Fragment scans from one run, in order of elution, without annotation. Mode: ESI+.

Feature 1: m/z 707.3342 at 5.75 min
    164.0705 = 31
    190.0874 = 5
    235.1080 = 32
    237.1250 = 10
    261.0882 = 7
    262.0716 = 16
    279.0981 = 100
    280.1014 = 14
    281.1105 = 5
    293.1145 = 6
    294.0967 = 20
    308.1118 = 7
    312.1086 = 5
    336.1555 = 7

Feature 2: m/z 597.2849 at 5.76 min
    140.0701 = 12
    178.0845 = 13
    179.0706 = 60
    180.1022 = 17
    193.0882 = 21
    208.0984 = 37
    211.0993 = 15
    222.1118 = 26
    226.1080 = 12
    240.1245 = 100
    241.1239 = 16
    258.1356 = 16
    322.1450 = 17
    352.1621 = 12

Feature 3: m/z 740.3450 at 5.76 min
    180.1028 = 9
    182.0817 = 27
    183.0816 = 6
    196.0963 = 24
    208.0972 = 7
    222.1123 = 12
    240.1216 = 24
    267.1348 = 27
    293.1140 = 7
    294.0952 = 11
    311.1232 = 75
    312.1075 = 100
    313.1115 = 16
    326.1247 = 16

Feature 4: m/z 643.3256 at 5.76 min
    105.0714 = 32
    133.0640 = 32
    141.0550 = 100
    144.0809 = 41
    179.0693 = 37
    193.0874 = 41
    211.0952 = 38
    248.0972 = 34
    254.1396 = 31
    268.1557 = 78
    300.1786 = 44
    611.2945 = 81
    612.3000 = 46
    643.3190 = 69

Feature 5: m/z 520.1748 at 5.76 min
    131.0352 = 12
    163.0390 = 16
    164.0703 = 100
    165.0747 = 15
    166.0865 = 60
    167.0880 = 12
    250.1078 = 36
    251.1119 = 35
    252.1156 = 7
    255.0672 = 8
    294.0979 = 96
    295.1006 = 10
    296.1064 = 9
    316.1357 = 7

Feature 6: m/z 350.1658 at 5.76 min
    95.0618 = 37
    139.0422 = 20
    143.0788 = 18
    144.0827 = 100
    155.0720 = 25
    166.0875 = 21
    168.0768 = 34
    170.0966 = 43
    178.0839 = 34
    221.1080 = 32
    245.1064 = 21
    247.1192 = 18
    251.1192 = 28
    273.1316 = 18

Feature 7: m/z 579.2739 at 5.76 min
    133.0629 = 12
    144.0822 = 11
    178.0902 = 12
    190.0890 = 11
    191.0675 = 14
    193.0857 = 45
    194.0943 = 23
    204.1028 = 15
    222.1132 = 21
    240.1230 = 100
    241.1224 = 17
    320.1262 = 13
    352.1541 = 14
    561.2411 = 13

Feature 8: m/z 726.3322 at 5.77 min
    182.0803 = 21
    183.0840 = 6
    196.1049 = 5
    208.0925 = 5
    250.1093 = 5
    253.1143 = 14
    254.0989 = 6
    279.0962 = 7
    280.0828 = 10
    297.1075 = 63
    298.0929 = 100
    299.0965 = 18
    325.1380 = 12
    337.1401 = 5

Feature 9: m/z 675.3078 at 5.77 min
    164.0703 = 38
    178.0894 = 47
    235.1065 = 62
    236.1095 = 29
    249.1243 = 25
    266.0993 = 28
    275.1003 = 28
    276.0865 = 28
    279.0976 = 96
    280.0995 = 28
    292.1653 = 55
    293.1143 = 100
    336.1526 = 72
    391.1299 = 24

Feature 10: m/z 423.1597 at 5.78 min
    149.0240 = 9
    165.0554 = 100
    166.0584 = 13
    180.0674 = 16
    181.0761 = 15
    233.0709 = 12
    235.0858 = 14
    261.0658 = 13
    289.0624 = 27
    289.0972 = 30
    295.0865 = 9
    313.0947 = 17
    321.0825 = 9
    391.1258 = 10

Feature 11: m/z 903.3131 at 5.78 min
    173.0186 = 5
    263.1183 = 6
    285.0638 = 7
    299.0787 = 9
    329.0515 = 21
    330.0541 = 5
    343.0667 = 6
    361.0791 = 31
    362.0810 = 7
    402.1621 = 4
    445.1366 = 17
    463.1476 = 100
    464.1500 = 30
    465.1532 = 8

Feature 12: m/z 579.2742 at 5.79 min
    130.0649 = 12
    144.0807 = 12
    178.0877 = 23
    179.0703 = 16
    191.0709 = 14
    193.0868 = 100
    208.0959 = 26
    222.1126 = 28
    240.1237 = 89
    241.1270 = 14
    308.1312 = 12
    320.1256 = 14
    322.1429 = 23
    579.2749 = 12

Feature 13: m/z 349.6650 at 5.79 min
    95.0619 = 29
    139.0399 = 24
    144.0813 = 50
    154.0642 = 25
    164.0703 = 24
    166.0877 = 22
    170.0956 = 51
    208.0970 = 25
    259.1230 = 59
    260.1271 = 21
    261.1385 = 21
    287.1156 = 24
    289.0996 = 32
    319.1449 = 100

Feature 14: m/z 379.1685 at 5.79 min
    144.0813 = 22
    170.0963 = 26
    175.1096 = 18
    181.0812 = 19
    245.1074 = 100
    246.1143 = 79
    247.0901 = 26
    247.1201 = 21
    248.0869 = 23
    249.0987 = 25
    259.1231 = 25
    263.1191 = 57
    264.1197 = 17
    379.1639 = 61

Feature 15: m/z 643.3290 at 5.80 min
    109.0651 = 31
    111.0807 = 26
    133.0656 = 27
    151.0755 = 68
    167.0706 = 24
    179.0700 = 28
    183.1012 = 39
    193.0862 = 100
    211.0963 = 50
    225.1114 = 40
    268.1534 = 20
    583.2999 = 24
    611.2949 = 27
    643.3210 = 64

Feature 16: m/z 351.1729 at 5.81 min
    95.0629 = 32
    130.0644 = 29
    144.0816 = 74
    154.0642 = 31
    167.0741 = 29
    168.0788 = 46
    170.0958 = 100
    178.0867 = 65
    221.1059 = 35
    249.1397 = 29
    251.1167 = 49
    259.1246 = 66
    261.1337 = 42
    319.1405 = 54

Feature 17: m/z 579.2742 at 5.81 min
    133.0667 = 24
    144.0822 = 25
    170.0934 = 40
    178.0863 = 30
    179.0698 = 45
    190.0853 = 37
    193.0857 = 69
    208.0980 = 27
    211.0995 = 21
    221.1291 = 35
    222.1108 = 20
    240.1243 = 100
    241.1261 = 38
    340.1565 = 19

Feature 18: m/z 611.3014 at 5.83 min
    133.0652 = 21
    179.0710 = 34
    182.0817 = 56
    193.0864 = 100
    194.0897 = 16
    208.0978 = 12
    211.0963 = 23
    222.1122 = 25
    240.1236 = 39
    254.1388 = 22
    268.1556 = 17
    322.1450 = 12
    401.2085 = 13
    611.2944 = 19

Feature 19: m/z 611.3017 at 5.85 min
    151.0779 = 18
    165.0539 = 19
    179.0711 = 64
    182.0820 = 93
    190.0867 = 18
    193.0859 = 100
    208.0974 = 23
    211.0960 = 36
    222.1127 = 57
    240.1224 = 58
    254.1379 = 27
    322.1422 = 18
    401.2052 = 21
    611.2979 = 27

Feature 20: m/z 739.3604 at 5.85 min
    164.0696 = 5
    182.0817 = 18
    196.0969 = 24
    208.0945 = 4
    222.1139 = 5
    240.1227 = 6
    267.1342 = 26
    268.1370 = 5
    293.1143 = 10
    294.0984 = 16
    311.1237 = 100
    312.1101 = 73
    313.1134 = 13
    739.3527 = 7

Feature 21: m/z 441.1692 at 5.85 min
    165.0547 = 100
    166.0576 = 18
    180.0694 = 24
    181.0741 = 25
    182.0830 = 17
    285.1022 = 18
    289.0580 = 30
    289.0967 = 31
    313.0967 = 22
    321.0860 = 23
    363.1309 = 25
    391.1241 = 20
    405.1455 = 26
    421.1418 = 33

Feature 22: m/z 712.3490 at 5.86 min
    222.1093 = 8
    240.0863 = 12
    252.0863 = 5
    254.1030 = 13
    262.0689 = 4
    279.0954 = 8
    284.1132 = 100
    285.1161 = 22
    294.0978 = 6

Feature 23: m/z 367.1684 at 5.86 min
    139.0389 = 18
    144.0819 = 64
    156.0791 = 22
    170.0966 = 100
    171.0952 = 22
    194.0931 = 20
    221.1055 = 85
    223.1224 = 17
    239.1223 = 18
    263.1180 = 20
    265.1338 = 89
    266.1356 = 23
    307.1461 = 22
    367.1650 = 40

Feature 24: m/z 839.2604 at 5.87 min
    208.0970 = 5
    280.0809 = 17
    387.1314 = 11
    409.1391 = 7
    431.1215 = 100
    432.1246 = 28

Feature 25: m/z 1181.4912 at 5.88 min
    141.0543 = 38
    179.0674 = 12
    211.0965 = 100
    212.0993 = 10
    222.1073 = 9
    240.1220 = 38
    254.1368 = 9
    268.1605 = 5
    340.1542 = 6
    367.1689 = 11
    402.1842 = 6
    773.3474 = 77
    774.3532 = 29
    775.3618 = 18

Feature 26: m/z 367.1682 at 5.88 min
    144.0798 = 100
    155.0751 = 24
    156.0831 = 18
    164.0711 = 26
    168.0829 = 19
    170.0979 = 28
    182.0882 = 23
    207.0918 = 32
    221.1078 = 40
    223.1224 = 44
    235.0882 = 32
    251.1157 = 35
    263.0814 = 34
    265.1310 = 31

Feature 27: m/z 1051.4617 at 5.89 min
    141.0550 = 12
    183.1039 = 8
    193.0874 = 7
    211.0966 = 11
    240.1255 = 7
    266.1397 = 7
    300.1786 = 7
    401.1995 = 6
    409.1385 = 8
    611.2936 = 30
    612.2978 = 7
    643.3211 = 100
    644.3221 = 34
    645.3265 = 13

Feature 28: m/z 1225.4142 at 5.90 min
    240.1248 = 5
    381.1420 = 22
    391.1251 = 9
    395.1185 = 5
    408.9391 = 4
    409.1393 = 100
    410.1448 = 41
    411.1477 = 6
    629.2980 = 5

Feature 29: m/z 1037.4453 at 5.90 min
    141.0549 = 8
    179.0703 = 25
    193.0813 = 9
    211.0987 = 14
    229.1071 = 92
    230.1111 = 20
    378.1215 = 8
    391.1286 = 27
    392.1275 = 9
    409.1399 = 29
    410.1436 = 12
    629.3048 = 100
    630.3050 = 43
    631.3088 = 9

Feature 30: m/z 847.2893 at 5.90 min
    345.1247 = 7
    363.1325 = 9
    381.1420 = 8
    389.1175 = 17
    393.1410 = 18
    407.1262 = 8
    409.1359 = 41
    410.1364 = 7
    411.1529 = 20
    421.1391 = 25
    422.1465 = 13
    439.1492 = 100
    440.1514 = 22
    441.1414 = 8

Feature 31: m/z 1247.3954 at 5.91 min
    280.0838 = 5
    387.1350 = 5
    388.1409 = 4
    409.1351 = 12
    431.1206 = 100
    432.1262 = 23
    433.1322 = 7
    835.2707 = 5

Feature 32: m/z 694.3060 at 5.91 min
    164.0709 = 21
    178.0864 = 30
    182.0820 = 25
    270.0973 = 24
    279.0940 = 21
    280.0827 = 45
    280.1136 = 20
    293.1107 = 44
    294.0972 = 100
    295.1000 = 31
    297.1089 = 22
    298.0952 = 44
    336.1555 = 44
    337.1389 = 67

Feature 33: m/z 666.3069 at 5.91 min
    190.0863 = 25
    208.0930 = 10
    222.0786 = 28
    240.0872 = 19
    252.0873 = 62
    253.0891 = 23
    254.1029 = 21
    266.1010 = 33
    270.0964 = 100
    271.0994 = 19
    309.1438 = 37
    359.1023 = 9
    409.1386 = 13
    604.3007 = 9

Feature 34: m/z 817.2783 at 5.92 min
    363.1330 = 13
    364.1334 = 4
    377.1122 = 5
    381.1446 = 30
    382.1455 = 8
    391.1291 = 8
    392.1280 = 5
    409.1386 = 100
    410.1435 = 26
    411.1451 = 5

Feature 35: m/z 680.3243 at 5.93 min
    164.0693 = 10
    170.0959 = 6
    190.0857 = 11
    222.0755 = 23
    252.0860 = 100
    253.0901 = 7
    254.1020 = 19
    266.1016 = 24
    267.1061 = 5
    284.1113 = 10
    309.1446 = 6
    323.1611 = 7
    351.1726 = 6
    391.1310 = 5

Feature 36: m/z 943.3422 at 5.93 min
    531.1715 = 63
    569.1865 = 44
    570.1926 = 27
    583.2045 = 46
    587.2003 = 41
    601.2149 = 84
    619.2289 = 26
    763.2673 = 49
    764.2587 = 27
    781.2820 = 100
    782.2808 = 39
    783.2902 = 30
    925.3159 = 43
    943.3333 = 70

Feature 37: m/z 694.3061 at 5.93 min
    178.0852 = 31
    249.1260 = 20
    270.0948 = 38
    279.0974 = 44
    280.0795 = 53
    281.1100 = 20
    293.1124 = 53
    294.0977 = 100
    295.0986 = 23
    297.1074 = 41
    298.0907 = 55
    312.1064 = 22
    336.1525 = 52
    337.1381 = 53

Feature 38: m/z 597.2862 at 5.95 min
    165.0534 = 21
    179.0700 = 52
    180.1033 = 16
    190.0874 = 18
    193.0851 = 12
    208.0974 = 55
    211.0969 = 16
    222.1122 = 31
    226.1079 = 14
    240.1237 = 100
    241.1258 = 20
    258.1330 = 14
    322.1458 = 11
    340.1538 = 10

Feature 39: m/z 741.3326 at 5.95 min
    179.0707 = 23
    180.1020 = 45
    181.1055 = 10
    182.0822 = 11
    196.0978 = 7
    208.0965 = 33
    212.1279 = 8
    222.1121 = 13
    240.1229 = 69
    241.1244 = 9
    312.1081 = 100
    313.1095 = 18
    326.1208 = 10
    402.1749 = 11

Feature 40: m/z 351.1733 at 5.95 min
    143.0821 = 20
    144.0803 = 68
    155.0736 = 46
    168.0819 = 16
    170.0971 = 100
    180.0808 = 18
    194.0951 = 15
    197.1061 = 16
    222.0920 = 23
    223.1212 = 36
    249.1393 = 23
    250.0843 = 21
    282.1111 = 15
    351.1693 = 36

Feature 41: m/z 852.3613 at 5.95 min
    164.0699 = 17
    166.0858 = 5
    240.1215 = 5
    294.0967 = 100
    295.1005 = 14
    296.1093 = 5

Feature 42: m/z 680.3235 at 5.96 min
    166.0887 = 5
    190.0870 = 11
    222.0758 = 26
    236.0914 = 5
    252.0873 = 100
    253.0890 = 14
    254.1019 = 24
    266.1021 = 16
    280.1151 = 5
    284.1118 = 12
    289.0598 = 5
    309.1440 = 12
    351.1657 = 5
    409.1364 = 5

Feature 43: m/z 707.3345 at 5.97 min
    164.0712 = 29
    235.1080 = 27
    236.1101 = 4
    261.0864 = 9
    262.0714 = 16
    279.0986 = 100
    280.0997 = 11
    294.0968 = 7
    308.1107 = 5
    312.1086 = 10
    351.1529 = 4

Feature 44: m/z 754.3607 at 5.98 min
    164.0692 = 8
    166.0843 = 5
    196.0964 = 24
    208.0970 = 6
    240.1237 = 7
    258.1348 = 5
    296.1134 = 4
    326.1232 = 100
    327.1273 = 21
    377.1087 = 4
    391.1283 = 8
    409.1374 = 6

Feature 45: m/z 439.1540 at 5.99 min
    137.0600 = 15
    165.0547 = 100
    180.0684 = 10
    181.0757 = 13
    197.0818 = 17
    263.0824 = 18
    289.0608 = 24
    313.0966 = 13
    363.1313 = 11
    373.1165 = 9
    389.1143 = 13
    391.1241 = 10
    411.1523 = 20
    421.1353 = 20

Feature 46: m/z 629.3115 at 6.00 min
    123.0444 = 5
    135.0453 = 5
    139.0393 = 5
    141.0548 = 17
    151.0759 = 9
    167.0699 = 9
    179.0708 = 34
    180.0731 = 5
    193.0860 = 5
    211.0966 = 13
    229.1073 = 100
    230.1103 = 14
    240.1202 = 5
    629.3068 = 25

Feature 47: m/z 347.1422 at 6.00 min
    154.0649 = 27
    165.0540 = 79
    181.0773 = 30
    182.0807 = 100
    219.1158 = 22
    245.1059 = 98
    247.1239 = 25
    249.1392 = 25
    259.1203 = 32
    269.1103 = 25
    287.1187 = 33
    303.1103 = 28
    315.1115 = 52
    316.1159 = 23

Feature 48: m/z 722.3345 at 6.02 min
    130.0502 = 17
    164.0703 = 41
    178.0858 = 14
    250.1076 = 7
    254.1367 = 8
    293.1144 = 21
    294.0963 = 100
    295.0983 = 17
    296.1139 = 14
    298.0916 = 13
    308.1108 = 34
    309.1171 = 11
    326.1250 = 10
    351.1522 = 22

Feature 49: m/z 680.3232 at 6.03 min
    190.0841 = 13
    222.0763 = 18
    240.0857 = 11
    252.0860 = 100
    253.0902 = 13
    254.1021 = 45
    266.1026 = 26
    281.1232 = 11
    284.1118 = 27
    309.1448 = 12
    353.1840 = 30
    354.1911 = 10
    515.2330 = 25
    516.2408 = 11

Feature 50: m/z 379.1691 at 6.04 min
    109.0651 = 14
    143.0854 = 13
    144.0817 = 13
    154.0651 = 20
    155.0733 = 24
    165.0537 = 47
    168.0813 = 20
    170.0969 = 100
    182.0855 = 25
    197.0804 = 14
    210.1134 = 36
    315.1130 = 17
    347.1359 = 13
    379.1636 = 24

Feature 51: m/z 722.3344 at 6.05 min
    164.0706 = 37
    165.0733 = 8
    166.0858 = 5
    178.0874 = 7
    196.0957 = 8
    254.1384 = 9
    294.0966 = 100
    295.1002 = 19
    296.1127 = 11
    298.0918 = 11
    308.1131 = 22
    326.1232 = 16
    351.1556 = 27
    352.1617 = 8

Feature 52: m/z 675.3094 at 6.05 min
    164.0712 = 16
    178.0862 = 50
    221.0917 = 25
    223.1083 = 18
    235.1074 = 14
    249.1230 = 32
    272.1494 = 14
    276.0857 = 21
    279.0968 = 42
    281.1120 = 29
    292.1652 = 64
    293.1125 = 100
    294.1128 = 18
    336.1556 = 56

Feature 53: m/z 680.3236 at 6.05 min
    196.0958 = 15
    222.0752 = 44
    236.0913 = 16
    247.1231 = 44
    248.1316 = 22
    252.0865 = 100
    254.1016 = 87
    266.1021 = 82
    267.1057 = 18
    284.1116 = 84
    285.1135 = 19
    309.1455 = 51
    495.2534 = 25
    649.2800 = 19

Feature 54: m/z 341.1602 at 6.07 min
    144.0818 = 43
    169.0776 = 17
    219.0919 = 18
    221.1065 = 19
    234.1141 = 13
    247.1238 = 27
    249.1392 = 22
    250.1447 = 17
    259.1221 = 18
    271.1227 = 17
    273.1384 = 100
    274.1452 = 58
    325.1425 = 19
    331.1439 = 16

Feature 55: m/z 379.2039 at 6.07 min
    118.0659 = 10
    143.0851 = 16
    144.0809 = 14
    146.0603 = 18
    154.0665 = 22
    155.0731 = 34
    164.0702 = 15
    168.0798 = 19
    169.0879 = 13
    170.0968 = 100
    171.0976 = 16
    210.1125 = 25
    223.1221 = 10
    307.1467 = 12

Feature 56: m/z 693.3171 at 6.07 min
    163.0399 = 41
    164.0426 = 16
    178.0863 = 32
    222.0757 = 45
    249.1227 = 40
    266.1020 = 65
    276.0871 = 16
    292.1648 = 31
    293.1136 = 100
    294.1004 = 52
    298.0975 = 18
    336.1541 = 73
    337.1516 = 20
    352.1524 = 29

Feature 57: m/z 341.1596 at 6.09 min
    144.0813 = 39
    156.0801 = 33
    169.0784 = 18
    221.1064 = 24
    235.1207 = 17
    245.1037 = 18
    247.1236 = 29
    248.1252 = 32
    249.1380 = 20
    257.1014 = 25
    259.1234 = 18
    271.1182 = 17
    273.1373 = 100
    274.1439 = 64

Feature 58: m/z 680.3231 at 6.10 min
    164.0727 = 6
    190.0855 = 14
    210.1117 = 4
    222.0758 = 16
    247.1414 = 5
    252.0862 = 100
    253.0891 = 19
    254.1004 = 22
    266.1009 = 11
    268.1141 = 5
    280.1152 = 4
    284.1116 = 12
    309.1432 = 6

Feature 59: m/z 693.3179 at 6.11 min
    178.0865 = 38
    221.0906 = 14
    222.0779 = 25
    223.1050 = 12
    249.1234 = 24
    266.1024 = 76
    267.1038 = 14
    276.0883 = 21
    292.1649 = 30
    293.1131 = 100
    294.1021 = 29
    311.1229 = 14
    336.1548 = 99
    337.1537 = 19

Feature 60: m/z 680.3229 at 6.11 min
    190.0854 = 12
    222.0770 = 14
    236.0910 = 8
    252.0866 = 100
    253.0901 = 19
    254.1022 = 97
    255.1052 = 17
    266.1015 = 20
    284.1131 = 25
    285.1123 = 6
    294.0983 = 16
    309.1430 = 13
    485.2297 = 8
    517.2567 = 12

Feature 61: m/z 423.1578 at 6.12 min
    165.0547 = 36
    180.0711 = 31
    235.0881 = 30
    245.1064 = 47
    263.0855 = 34
    285.1025 = 48
    289.0589 = 48
    289.0970 = 71
    303.1112 = 56
    321.0857 = 46
    359.1000 = 47
    391.1243 = 100
    395.1611 = 49
    405.1425 = 36

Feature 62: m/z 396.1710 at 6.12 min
    103.0535 = 16
    139.0418 = 23
    143.0734 = 19
    144.0802 = 100
    145.0829 = 23
    181.0767 = 26
    199.0825 = 26
    204.0706 = 19
    209.0796 = 17
    243.0938 = 18
    289.0563 = 17
    290.0691 = 19
    321.0897 = 23
    334.0910 = 16

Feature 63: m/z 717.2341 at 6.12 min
    147.0447 = 31
    164.0709 = 43
    165.0557 = 17
    178.0869 = 17
    294.0981 = 100
    308.1127 = 42
    340.1457 = 16
    351.1542 = 36
    359.0992 = 25
    377.1118 = 32
    391.1304 = 46
    392.1279 = 17
    409.1351 = 63
    410.1522 = 14

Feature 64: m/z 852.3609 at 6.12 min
    164.0716 = 13
    178.0864 = 38
    223.1444 = 26
    294.0990 = 12
    296.1113 = 12
    307.1678 = 30
    308.1122 = 100
    308.1682 = 12
    309.1148 = 28
    310.1237 = 16
    351.1532 = 91
    352.1586 = 12
    381.1825 = 14
    502.1980 = 17

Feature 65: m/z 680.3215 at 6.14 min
    164.0712 = 5
    190.0863 = 9
    222.0747 = 12
    252.0868 = 100
    253.0903 = 11
    254.1015 = 36
    255.1031 = 7
    266.1026 = 6
    284.1119 = 20
    285.1161 = 4
    294.1003 = 4
    309.1401 = 5

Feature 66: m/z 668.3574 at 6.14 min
    196.0966 = 10
    208.0952 = 8
    210.1115 = 5
    240.1228 = 100
    241.1265 = 17
    252.0858 = 4
    254.1021 = 5
    266.1016 = 20
    267.1072 = 5
    284.1115 = 4
    309.1435 = 12

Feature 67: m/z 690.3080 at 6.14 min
    164.0723 = 25
    178.0865 = 34
    222.0763 = 25
    223.1095 = 15
    240.1203 = 16
    249.1220 = 22
    266.1029 = 44
    292.1670 = 34
    293.1134 = 100
    294.0978 = 30
    308.1145 = 24
    311.1228 = 23
    336.1555 = 86
    337.1526 = 23

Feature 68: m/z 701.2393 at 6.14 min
    131.0496 = 17
    135.0451 = 40
    144.0816 = 12
    165.0546 = 16
    289.0593 = 17
    289.0960 = 14
    307.0709 = 10
    359.1021 = 39
    363.1342 = 19
    377.1120 = 45
    391.1286 = 100
    392.1320 = 16
    409.1394 = 98
    410.1416 = 19

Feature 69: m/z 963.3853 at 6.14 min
    179.0714 = 56
    208.0978 = 44
    209.1019 = 20
    211.0949 = 26
    222.1114 = 54
    240.1247 = 75
    254.1383 = 100
    255.1438 = 33
    272.1481 = 43
    354.1141 = 19
    382.1267 = 19
    422.1335 = 20
    592.2015 = 19
    963.3879 = 32

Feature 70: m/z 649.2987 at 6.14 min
    190.0842 = 17
    204.0990 = 13
    236.0909 = 45
    237.0929 = 16
    247.1456 = 40
    251.1541 = 26
    252.0865 = 92
    253.0874 = 23
    254.1031 = 24
    265.1571 = 21
    266.1022 = 100
    267.1065 = 31
    309.1456 = 47
    646.3170 = 11

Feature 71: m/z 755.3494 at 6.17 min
    164.0706 = 8
    170.0950 = 8
    180.1019 = 9
    196.0970 = 21
    210.1124 = 12
    222.1098 = 12
    240.1236 = 11
    250.0879 = 8
    326.1235 = 100
    327.1282 = 17
    352.1524 = 9
    381.1796 = 12
    523.2455 = 25
    755.3403 = 13

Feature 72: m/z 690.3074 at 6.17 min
    164.0705 = 29
    178.0865 = 62
    208.0968 = 25
    249.1223 = 30
    266.1015 = 25
    292.1666 = 26
    293.1126 = 83
    294.0982 = 37
    296.1125 = 24
    297.1098 = 25
    308.1130 = 92
    336.1553 = 100
    337.1544 = 20
    351.1559 = 44

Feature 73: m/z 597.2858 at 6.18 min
    141.0546 = 14
    151.0762 = 14
    167.0707 = 14
    179.0708 = 59
    180.1028 = 15
    208.0973 = 100
    211.0974 = 52
    222.1135 = 31
    226.1071 = 22
    229.1072 = 47
    240.1232 = 89
    241.1260 = 16
    258.1332 = 14
    597.2814 = 12

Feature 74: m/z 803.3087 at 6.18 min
    144.0813 = 100
    145.0831 = 19
    156.0812 = 8
    170.0967 = 16
    222.0928 = 8
    326.1227 = 8
    368.1138 = 9
    511.1890 = 26
    512.1909 = 13
    530.1796 = 9
    660.2222 = 13
    673.2390 = 53
    674.2453 = 30
    803.3030 = 98

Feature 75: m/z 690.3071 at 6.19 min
    164.0709 = 28
    178.0873 = 54
    208.0968 = 35
    223.1450 = 22
    240.1225 = 30
    249.1228 = 23
    266.0997 = 25
    293.1133 = 100
    294.0979 = 59
    296.1154 = 25
    308.1127 = 89
    309.1167 = 20
    336.1553 = 65
    351.1539 = 68

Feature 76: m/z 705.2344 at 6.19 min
    164.0708 = 35
    178.0876 = 14
    235.1078 = 30
    237.1239 = 24
    262.0703 = 16
    279.0979 = 100
    280.0817 = 67
    281.1095 = 17
    294.0967 = 34
    308.1129 = 40
    312.1074 = 31
    337.1412 = 17
    351.1544 = 36
    378.1827 = 19

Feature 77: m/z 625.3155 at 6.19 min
    141.0563 = 21
    165.0542 = 21
    179.0713 = 78
    196.0968 = 43
    211.0965 = 19
    222.1141 = 31
    229.1062 = 100
    240.1211 = 40
    243.1223 = 35
    244.1132 = 19
    254.1389 = 71
    255.1423 = 18
    304.1333 = 22
    322.1425 = 51

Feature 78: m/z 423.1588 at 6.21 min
    165.0546 = 63
    180.0681 = 59
    233.1060 = 38
    245.1060 = 48
    257.1113 = 38
    269.1109 = 44
    285.1042 = 40
    289.0622 = 100
    289.0965 = 94
    290.1056 = 57
    329.1313 = 38
    377.1207 = 36
    391.1301 = 77
    405.1438 = 46

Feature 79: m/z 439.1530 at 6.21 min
    165.0543 = 39
    180.0676 = 17
    181.0762 = 24
    197.0820 = 17
    226.0723 = 24
    261.0694 = 18
    263.0809 = 24
    289.0603 = 100
    290.0663 = 28
    313.0925 = 16
    321.0860 = 19
    361.1197 = 16
    389.1136 = 26
    421.1349 = 20

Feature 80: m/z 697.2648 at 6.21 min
    178.0855 = 29
    222.0775 = 44
    266.1017 = 100
    268.1171 = 67
    280.0818 = 22
    293.1111 = 51
    294.0984 = 99
    295.1012 = 31
    336.1578 = 29
    337.1414 = 54
    359.1012 = 33
    377.1112 = 25
    391.1296 = 64
    409.1398 = 66

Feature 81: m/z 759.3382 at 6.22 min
    179.0706 = 25
    180.1014 = 76
    208.0957 = 62
    211.0985 = 17
    226.1084 = 11
    240.1230 = 100
    241.1257 = 12
    326.1257 = 21
    327.1261 = 13
    340.1515 = 15
    352.1527 = 18
    358.1701 = 11
    370.1599 = 13
    547.2508 = 11

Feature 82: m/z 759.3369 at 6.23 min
    179.0707 = 14
    180.1031 = 43
    208.0972 = 71
    209.0985 = 14
    212.1290 = 14
    222.1115 = 15
    240.1227 = 100
    241.1271 = 15
    258.1331 = 9
    326.1225 = 10
    340.1519 = 13
    358.1702 = 9
    402.1711 = 13
    759.3307 = 11

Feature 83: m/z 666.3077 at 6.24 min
    196.0978 = 11
    208.0968 = 20
    236.0911 = 40
    237.0978 = 10
    240.1228 = 100
    241.1252 = 19
    251.1553 = 14
    254.0997 = 10
    266.1013 = 65
    267.1038 = 19
    270.0930 = 9
    284.1111 = 11
    309.1425 = 29
    310.1455 = 12

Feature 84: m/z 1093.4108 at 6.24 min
    179.0688 = 29
    180.1008 = 38
    194.1155 = 8
    208.0975 = 21
    209.0986 = 11
    212.1331 = 9
    222.1119 = 17
    240.1216 = 100
    241.1266 = 18
    402.1723 = 17
    403.1793 = 14
    674.2185 = 8
    692.2358 = 20
    1093.4019 = 16

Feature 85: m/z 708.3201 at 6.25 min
    164.0708 = 17
    178.0859 = 50
    280.0813 = 43
    280.1164 = 17
    293.1129 = 34
    294.0976 = 45
    296.1112 = 16
    308.1122 = 100
    309.1153 = 17
    312.1064 = 54
    336.1525 = 29
    337.1397 = 29
    351.1543 = 67
    352.1566 = 18

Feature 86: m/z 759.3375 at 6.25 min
    165.0562 = 10
    179.0703 = 21
    180.1026 = 51
    190.0847 = 9
    208.0975 = 60
    212.1290 = 11
    222.1127 = 15
    226.1049 = 14
    240.1230 = 100
    241.1257 = 18
    258.1326 = 13
    340.1501 = 11
    352.1569 = 9
    358.1643 = 10

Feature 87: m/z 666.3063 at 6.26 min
    164.0697 = 11
    196.0974 = 6
    208.0982 = 9
    236.0915 = 66
    237.0932 = 8
    238.1008 = 6
    240.1226 = 100
    241.1270 = 12
    266.1012 = 41
    268.1156 = 8
    270.0960 = 7
    284.1077 = 8
    309.1434 = 27
    323.1624 = 7

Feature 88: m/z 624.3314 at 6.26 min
    144.0810 = 5
    166.0861 = 18
    179.0692 = 9
    196.0967 = 100
    197.1000 = 13
    222.1134 = 10
    240.1255 = 6
    254.1399 = 11
    322.1427 = 8
    401.2062 = 9
    603.2336 = 7
    604.2314 = 8
    621.2442 = 24
    622.2438 = 20

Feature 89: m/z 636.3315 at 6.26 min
    164.0699 = 24
    180.1031 = 5
    192.1009 = 5
    208.0965 = 100
    209.1001 = 15
    210.1078 = 8
    222.1122 = 11
    236.0908 = 11
    240.1241 = 8
    252.0865 = 4
    265.1551 = 6
    266.0956 = 6

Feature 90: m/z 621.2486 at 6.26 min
    144.0818 = 9
    163.0395 = 8
    164.0706 = 13
    166.0853 = 19
    196.0964 = 100
    222.1139 = 11
    254.1381 = 9
    401.2036 = 10
    465.1994 = 10
    515.2189 = 14
    545.1873 = 10
    603.2312 = 37
    604.2297 = 9
    621.2416 = 71

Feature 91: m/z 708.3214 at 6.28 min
    164.0711 = 15
    178.0859 = 43
    249.1232 = 21
    279.0977 = 26
    292.1653 = 19
    293.1130 = 68
    294.1007 = 15
    308.1131 = 100
    309.1153 = 15
    311.1250 = 15
    326.1230 = 20
    336.1558 = 87
    351.1543 = 67
    352.1580 = 15

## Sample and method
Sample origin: Psychotria acuminata
Mass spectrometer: impact
Preparation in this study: Plant extracts analysed at 10x, 20x or 100x dilution by LC-MS/MS on a Bruker impact QTOF.
Dose: 10x dilution
Material: plant extract
Data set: Psychotria Plant Extracts
